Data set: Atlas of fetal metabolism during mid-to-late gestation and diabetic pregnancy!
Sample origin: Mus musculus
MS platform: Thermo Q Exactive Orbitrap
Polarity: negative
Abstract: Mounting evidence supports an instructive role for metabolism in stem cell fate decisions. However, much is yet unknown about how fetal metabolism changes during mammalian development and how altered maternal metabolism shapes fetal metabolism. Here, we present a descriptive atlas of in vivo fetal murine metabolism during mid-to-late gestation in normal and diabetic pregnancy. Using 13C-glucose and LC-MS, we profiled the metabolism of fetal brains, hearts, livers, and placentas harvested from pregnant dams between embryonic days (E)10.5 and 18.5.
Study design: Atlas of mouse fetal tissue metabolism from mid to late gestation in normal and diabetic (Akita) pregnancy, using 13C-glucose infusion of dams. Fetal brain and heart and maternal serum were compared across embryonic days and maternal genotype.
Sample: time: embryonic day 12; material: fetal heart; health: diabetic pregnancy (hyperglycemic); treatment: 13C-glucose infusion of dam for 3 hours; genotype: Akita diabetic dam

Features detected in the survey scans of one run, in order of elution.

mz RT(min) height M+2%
189.124 10.93 2.5e4 -
184.060 10.93 1.7e4 -
366.026 10.93 1.7e4 -
355.235 10.93 1.1e4 -
604.069 10.99 1.0e5 24
136.014 10.99 7.9e4 -
157.013 10.99 5.0e4 -
252.924 10.99 4.2e4 -
610.089 10.99 2.7e4 -
181.014 10.99 1.7e4 -
244.046 10.99 1.5e4 -
134.924 10.99 1.5e4 -
234.914 10.99 1.4e4 -
626.053 10.99 1.4e4 -
131.081 11.05 2.3e5 -
308.057 11.05 8.3e4 -
216.928 11.05 6.4e4 -
305.048 11.05 4.3e4 -
251.041 11.05 3.8e4 -
238.910 11.05 2.4e4 -
139.006 11.05 2.2e4 -
205.050 11.05 2.2e4 -
189.072 11.05 2.0e4 -
154.013 11.05 1.8e4 -
173.044 11.05 1.3e4 -
183.004 11.11 1.4e5 -
139.014 11.11 1.3e5 -
118.950 11.11 1.0e5 -
205.035 11.11 8.9e4 -
338.988 11.11 3.0e4 -
251.469 11.11 2.9e4 -
154.964 11.11 2.5e4 -
171.074 11.11 2.1e4 -
264.908 11.11 2.0e4 -
271.022 11.11 1.8e4 -
195.992 11.11 1.7e4 -
167.943 11.11 1.7e4 -
227.070 11.11 1.2e4 -
428.016 11.11 1.1e4 -
304.078 11.17 1.2e5 -
481.977 11.17 9.4e4 -
462.066 11.17 7.0e4 -
136.961 11.17 6.8e4 -
232.924 11.17 6.7e4 -
230.529 11.17 3.1e4 -
176.935 11.17 3.0e4 -
187.119 11.17 2.2e4 -
203.019 11.17 2.0e4 -
411.089 11.17 1.9e4 -
343.063 11.17 1.8e4 -
305.994 11.17 1.6e4 -
276.895 11.17 1.3e4 -
274.906 11.17 1.2e4 -
330.039 11.17 1.2e4 -
150.970 11.17 1.1e4 -
94.976 11.17 1.1e4 -
139.998 11.23 7.3e4 -
196.928 11.23 4.4e4 -
260.892 11.23 2.0e4 -
503.943 11.23 1.8e4 -
214.939 11.23 1.6e4 -
224.915 11.29 6.5e4 -
307.995 11.29 1.9e4 -
220.899 11.29 1.5e4 -
213.001 11.29 1.4e4 -
294.867 11.29 1.1e4 -
207.004 11.29 1.1e4 -
430.873 11.29 1.1e4 -
422.087 11.35 8.3e4 -
192.919 11.35 6.1e4 -
176.941 11.35 5.7e4 -
159.113 11.35 5.6e4 -
286.013 11.35 4.1e4 -
174.917 11.35 2.7e4 -
236.921 11.35 2.4e4 -
242.913 11.35 1.2e4 -
230.904 11.35 1.1e4 -
266.010 11.35 1.1e4 -
162.960 11.35 1.1e4 -
152.071 11.35 1.1e4 -
158.943 11.40 1.1e5 -
154.946 11.40 8.2e4 -
228.931 11.40 5.8e4 -
173.957 11.40 5.6e4 -
198.015 11.40 5.2e4 -
174.954 11.40 3.5e4 -
126.030 11.40 2.3e4 -
279.073 11.40 2.1e4 -
189.003 11.40 1.9e4 -
150.937 11.40 1.4e4 -
153.066 11.40 1.4e4 -
310.902 11.40 1.3e4 -
216.934 11.40 1.2e4 -
136.948 11.47 4.9e4 -
258.891 11.47 3.2e4 -
116.982 11.47 2.0e4 -
240.889 11.47 2.0e4 -
117.040 11.47 1.9e4 -
188.954 11.47 1.5e4 -
156.029 11.47 1.2e4 -
152.970 11.47 1.1e4 -
180.004 11.47 1.1e4 -
235.953 11.52 4.8e4 -
246.930 11.52 3.2e4 -
238.888 11.52 2.2e4 -
280.873 11.52 1.9e4 -
262.908 11.52 1.9e4 -
214.933 11.52 1.5e4 -
184.937 11.52 1.5e4 -
168.948 11.52 1.5e4 -
142.962 11.52 1.4e4 -
328.879 11.52 1.3e4 -
306.897 11.52 1.2e4 -
284.048 11.52 1.2e4 -
282.906 11.52 1.2e4 -
172.976 11.52 1.1e4 -
386.033 11.58 4.3e4 -
129.018 11.64 2.5e5 -
240.870 11.64 2.0e5 -
585.046 11.64 1.6e5 8
173.008 11.64 1.4e5 -
238.870 11.64 1.4e5 -
237.871 11.64 1.3e5 -
234.872 11.64 1.3e5 -
582.036 11.64 1.2e5 29
601.009 11.64 1.1e5 17
242.872 11.64 8.0e4 -
236.870 11.64 7.4e4 -
239.871 11.64 7.1e4 -
622.992 11.64 4.1e4 -
162.892 11.64 4.0e4 -
289.010 11.64 3.4e4 -
160.892 11.64 3.2e4 -
318.848 11.64 3.1e4 -
156.894 11.64 3.0e4 -
127.014 11.64 3.0e4 -
159.893 11.64 2.9e4 -
316.847 11.64 2.8e4 -
402.994 11.64 2.3e4 -
607.030 11.64 2.3e4 -
218.030 11.64 2.2e4 -
604.020 11.64 2.1e4 -
161.893 11.64 1.9e4 -
197.008 11.64 1.9e4 -
616.974 11.64 1.7e4 -
314.848 11.64 1.5e4 -
698.986 11.64 1.5e4 -
638.959 11.64 1.5e4 -
164.894 11.64 1.5e4 -
317.848 11.64 1.4e4 -
320.850 11.64 1.3e4 -
163.998 11.70 4.2e4 -
183.003 11.70 3.5e4 -
315.848 11.70 2.4e4 -
312.849 11.70 1.9e4 -
158.892 11.70 1.5e4 -
171.959 11.70 1.3e4 -
312.902 11.70 1.3e4 -
234.932 11.70 1.1e4 -
166.014 11.76 1.7e4 -
156.004 11.82 8.1e4 -
183.030 11.82 4.5e4 -
306.167 11.82 2.1e4 -
233.030 11.82 1.7e4 -
112.014 11.82 1.7e4 -
350.860 11.82 1.2e4 -
360.869 11.82 1.1e4 -
521.983 11.88 7.1e4 -
345.128 11.88 3.9e4 -
543.949 11.88 2.5e4 -
485.198 11.88 2.1e4 -
421.123 11.88 1.2e4 -
244.166 11.88 1.2e4 -
290.017 11.88 1.1e4 -
323.146 11.94 1.9e5 -
182.927 11.94 2.2e4 -
182.946 11.99 3.0e4 -
321.014 11.99 2.3e4 -
327.031 11.99 2.3e4 -
391.002 11.99 1.2e4 -
289.059 11.99 1.2e4 -
182.988 12.05 8.6e4 -
251.062 12.05 6.3e4 -
287.039 12.05 5.9e4 -
281.022 12.05 3.3e4 -
118.050 12.05 2.9e4 -
212.088 12.05 2.7e4 -
265.045 12.05 2.7e4 -
397.040 12.05 2.5e4 -
267.036 12.05 2.4e4 -
385.015 12.05 2.1e4 -
381.203 12.05 2.1e4 -
243.075 12.05 2.1e4 -
307.029 12.05 1.6e4 -
343.034 12.05 1.6e4 -
277.056 12.05 1.6e4 -
252.081 12.05 1.4e4 -
235.121 12.05 1.4e4 -
303.013 12.05 1.4e4 -
379.042 12.05 1.3e4 -
476.145 12.05 1.3e4 -
145.122 12.05 1.2e4 -
349.031 12.05 1.2e4 -
132.966 12.05 1.1e4 -
185.090 12.10 2.5e5 -
313.185 12.10 2.5e5 -
265.057 12.10 2.1e5 -
219.066 12.10 1.8e5 -
203.088 12.10 1.5e5 15
229.080 12.10 1.0e5 -
285.038 12.10 9.5e4 -
331.183 12.10 6.1e4 -
291.055 12.10 6.0e4 -
269.073 12.10 5.5e4 -
241.086 12.10 5.4e4 -
243.081 12.10 5.4e4 -
347.161 12.10 4.5e4 -
223.087 12.10 4.1e4 -
309.053 12.10 3.8e4 -
356.186 12.10 3.6e4 -
334.142 12.10 3.3e4 -
433.144 12.10 3.2e4 -
413.132 12.10 3.2e4 -
345.059 12.10 3.1e4 -
278.920 12.10 2.8e4 -
353.178 12.10 2.5e4 -
371.176 12.10 2.5e4 -
245.023 12.10 2.4e4 -
269.061 12.10 2.3e4 -
453.125 12.10 2.2e4 -
281.031 12.10 2.1e4 -
356.897 12.10 2.1e4 -
321.060 12.10 2.0e4 -
419.150 12.10 1.9e4 -
170.100 12.10 1.9e4 -
351.183 12.10 1.9e4 -
245.054 12.10 1.8e4 -
411.150 12.10 1.8e4 -
156.066 12.10 1.7e4 -
427.127 12.10 1.6e4 -
301.065 12.10 1.6e4 -
305.037 12.10 1.6e4 -
146.094 12.10 1.6e4 -
374.134 12.10 1.5e4 -
447.008 12.10 1.5e4 -
170.081 12.10 1.4e4 -
467.001 12.10 1.3e4 -
389.023 12.10 1.3e4 -
455.126 12.10 1.2e4 -
140.982 12.16 2.6e5 -
195.905 12.16 9.9e4 -
272.883 12.16 8.5e4 -
117.927 12.16 7.8e4 -
115.919 12.16 3.5e4 -
114.933 12.16 3.5e4 -
357.027 12.16 2.2e4 -
427.008 12.16 2.1e4 -
241.010 12.16 1.4e4 -
139.974 12.16 1.3e4 -
457.020 12.16 1.3e4 -
448.990 12.16 1.1e4 -
127.947 12.16 1.1e4 -
351.010 12.21 3.4e4 -
192.911 12.21 3.1e4 -
196.902 12.21 2.7e4 -
118.926 12.21 2.3e4 -
273.883 12.21 2.1e4 -
290.894 12.21 1.2e4 -
200.950 12.21 1.1e4 -
258.921 12.27 9.4e4 -
276.932 12.27 9.2e4 -
182.938 12.27 7.4e4 -
204.004 12.27 1.2e4 -
138.909 12.27 1.1e4 -
210.004 12.32 5.7e4 -
182.982 12.32 1.8e4 -
277.931 12.32 1.8e4 -
175.024 12.32 1.7e4 -
260.910 12.32 1.5e4 -
156.920 12.32 1.1e4 -
131.993 12.37 2.6e4 -
173.008 12.37 1.7e4 -
341.191 12.43 2.8e4 -
210.991 12.43 2.1e4 -
462.004 12.43 1.8e4 -
185.008 12.43 1.8e4 -
380.000 12.43 1.3e4 -
183.988 12.48 1.9e5 -
159.526 12.48 1.8e5 -
364.026 12.48 1.1e5 -
240.051 12.48 7.0e4 -
198.988 12.48 6.7e4 -
424.036 12.48 5.7e4 -
336.898 12.48 5.2e4 -
358.009 12.48 4.8e4 -
164.983 12.48 3.8e4 -
358.018 12.48 3.6e4 -
225.999 12.48 3.4e4 -
216.051 12.48 3.3e4 -
110.023 12.48 3.2e4 -
440.021 12.48 3.2e4 -
418.039 12.48 3.1e4 -
386.008 12.48 2.6e4 -
379.989 12.48 2.6e4 -
531.149 12.48 2.5e4 -
364.013 12.48 2.5e4 -
380.905 12.48 2.0e4 -
233.030 12.48 1.9e4 -
173.095 12.48 1.8e4 -
423.038 12.48 1.7e4 -
446.017 12.48 1.6e4 -
440.007 12.48 1.5e4 -
461.989 12.48 1.3e4 -
523.994 12.48 1.1e4 -
494.173 12.53 5.7e4 -
516.156 12.53 4.5e4 -
234.004 12.53 3.5e4 -
242.961 12.53 2.6e4 -
538.139 12.53 2.5e4 -
451.043 12.53 2.0e4 -
316.890 12.53 1.4e4 -
173.110 12.53 1.3e4 -
184.995 12.53 1.1e4 -
131.081 12.59 2.3e5 -
369.197 12.59 1.3e5 -
235.078 12.59 1.0e5 -
229.061 12.59 9.3e4 -
347.216 12.59 9.1e4 -
271.081 12.59 7.6e4 -
293.063 12.59 7.6e4 -
384.192 12.59 6.0e4 -
213.084 12.59 5.9e4 -
178.059 12.59 5.8e4 -
279.068 12.59 5.7e4 -
174.101 12.59 5.4e4 -
253.076 12.59 4.2e4 -
362.148 12.59 3.3e4 -
391.180 12.59 3.2e4 -
211.059 12.59 3.2e4 -
315.045 12.59 2.7e4 -
335.026 12.59 2.4e4 -
252.015 12.59 2.4e4 -
156.077 12.59 2.3e4 -
251.094 12.59 2.0e4 -
355.055 12.59 1.9e4 -
455.014 12.59 1.8e4 -
377.037 12.59 1.7e4 -
445.193 12.59 1.5e4 -
104.999 12.59 1.5e4 -
189.040 12.59 1.3e4 -
317.024 12.59 1.2e4 -
222.084 12.59 1.2e4 -
293.051 12.59 1.1e4 -
301.050 12.65 4.9e4 -
295.033 12.65 4.6e4 -
257.087 12.65 4.6e4 -
373.066 12.65 2.8e4 -
173.127 12.65 2.1e4 -
319.048 12.65 1.8e4 -
251.053 12.65 1.7e4 -
295.042 12.65 1.7e4 -
302.928 12.65 1.5e4 -
335.902 12.65 1.3e4 -
309.028 12.65 1.2e4 -
182.956 12.70 8.8e4 -
183.028 12.76 5.6e4 -
182.896 12.76 4.6e4 -
264.943 12.76 1.5e4 -
239.019 12.76 1.3e4 -
138.986 12.82 4.5e4 -
199.953 12.82 2.0e4 -
316.911 12.82 1.3e4 -
241.965 12.82 1.1e4 -
198.953 12.87 1.7e5 -
236.910 12.87 1.2e4 -
209.101 12.94 5.3e4 -
197.957 12.94 4.6e4 -
163.986 12.94 1.7e4 -
188.994 12.94 1.1e4 -
260.929 12.99 2.6e4 -
249.094 12.99 1.4e4 -
220.936 13.05 9.3e4 -
298.913 13.05 9.3e4 -
257.924 13.05 2.8e4 -
160.968 13.05 2.6e4 -
275.935 13.05 2.6e4 -
225.003 13.05 1.8e4 -
259.920 13.05 1.7e4 -
256.945 13.05 1.4e4 -
182.009 13.05 1.2e4 -
156.950 13.05 1.2e4 -
400.861 13.11 1.1e4 -
196.975 13.17 8.3e4 -
317.874 13.17 2.5e4 -
184.989 13.17 2.4e4 -
278.928 13.17 1.7e4 -
319.899 13.17 1.5e4 -
320.895 13.23 4.3e4 -
112.936 13.23 3.1e4 -
182.994 13.23 2.6e4 -
